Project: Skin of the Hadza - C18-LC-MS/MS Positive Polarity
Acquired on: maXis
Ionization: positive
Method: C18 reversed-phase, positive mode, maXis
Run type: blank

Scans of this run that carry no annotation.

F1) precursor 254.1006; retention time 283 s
87.0505; 0.18
111.0919; 0.15
129.0529; 0.23
136.0430; 0.15
136.0708; 0.14
165.0127; 0.17
172.0950; 1.00
197.0777; 0.15
210.9509; 0.19
211.0115; 0.14
211.9338; 0.21
213.0148; 0.16
213.0786; 0.18
214.1196; 0.21
216.0608; 0.20
226.0246; 0.22
229.9934; 0.13
254.1015; 0.47

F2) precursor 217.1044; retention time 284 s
84.9594; 0.23
101.0588; 0.21
114.0917; 0.22
126.9811; 0.21
171.0821; 0.20
172.0952; 0.21
176.0191; 0.18
176.9753; 0.26
178.1065; 0.25
182.0149; 0.27
187.1198; 0.23
190.9879; 0.36
193.0100; 0.19
194.9418; 0.25
199.0868; 0.21
200.0727; 0.21
212.9887; 0.26
217.1069; 1.00

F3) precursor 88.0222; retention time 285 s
88.0422; 1.00

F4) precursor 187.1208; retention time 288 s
101.9844; 0.28
114.9727; 0.27
116.0026; 0.13
128.0162; 0.30
128.1107; 0.23
133.0543; 0.28
137.9910; 0.14
144.9931; 0.24
158.8550; 0.22
159.0580; 0.12
159.9771; 0.42
159.9947; 0.28
164.1227; 0.22
165.9847; 0.31
170.0799; 0.29
172.0953; 0.20
181.1202; 0.19
187.1201; 1.00

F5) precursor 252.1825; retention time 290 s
116.0025; 0.65
130.0668; 0.20
133.9684; 0.59
148.9870; 0.24
172.0951; 0.62
175.1102; 0.56
188.0264; 0.62
192.1325; 0.52
193.1176; 0.56
206.9675; 1.00
207.1334; 0.55
215.9643; 0.46
226.2249; 0.69
228.9874; 0.58
229.9481; 0.68
236.8917; 0.14

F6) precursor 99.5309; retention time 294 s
79.0162; 0.80
81.9032; 0.06
85.0053; 0.06
88.0219; 0.58
96.0127; 1.00
97.0089; 0.59
97.0262; 0.74
98.0062; 0.20

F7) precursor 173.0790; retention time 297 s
86.9615; 0.20
87.0412; 0.31
104.0063; 0.18
114.0897; 1.00
126.8649; 0.03
130.0172; 0.28
130.9779; 0.32
131.9262; 0.24
133.0085; 0.26
136.9352; 0.18
145.0675; 0.34
148.9922; 0.39
149.9402; 0.73
150.0139; 0.30
161.0730; 0.27
173.0775; 0.59

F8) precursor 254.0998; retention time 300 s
80.0672; 0.18
83.0224; 0.25
87.0428; 0.23
158.0237; 0.20
158.0787; 0.25
158.9247; 0.21
162.0555; 0.36
172.0949; 0.47
173.0978; 0.35
193.9194; 0.18
196.0571; 0.22
212.0143; 0.26
213.0068; 0.18
214.1127; 0.24
229.9990; 0.15
235.1473; 0.07
239.1581; 0.45
254.1015; 1.00

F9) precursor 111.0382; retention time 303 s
79.0176; 0.36
87.0021; 0.43
88.0045; 0.28
88.0228; 0.68
91.0293; 0.13
96.0048; 0.28
97.0291; 1.00
99.0105; 0.34
100.0320; 0.39
100.8709; 0.31
109.0372; 0.39

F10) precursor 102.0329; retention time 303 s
79.0166; 0.78
80.1011; 0.02
88.0218; 1.00
89.0221; 0.16
91.8925; 0.02
96.0633; 0.02
97.0285; 0.34
97.9766; 0.07

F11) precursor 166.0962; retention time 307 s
84.9584; 0.52
85.0601; 0.39
96.0650; 0.02
102.9703; 0.14
118.9697; 0.18
120.9862; 0.22
124.0852; 0.88
125.9828; 0.39
136.0937; 0.02
143.9959; 0.40
145.0836; 0.32
147.9837; 0.21
155.9833; 0.20
162.0048; 0.21
163.9283; 0.21
166.0970; 1.00

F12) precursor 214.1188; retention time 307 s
84.9574; 0.59
116.9270; 0.09
125.9836; 0.86
143.9984; 0.69
144.9998; 1.00
153.9736; 0.69
168.0603; 0.69
177.9522; 0.67
190.9764; 0.41
194.9867; 0.72
197.1358; 0.71
214.1198; 0.83
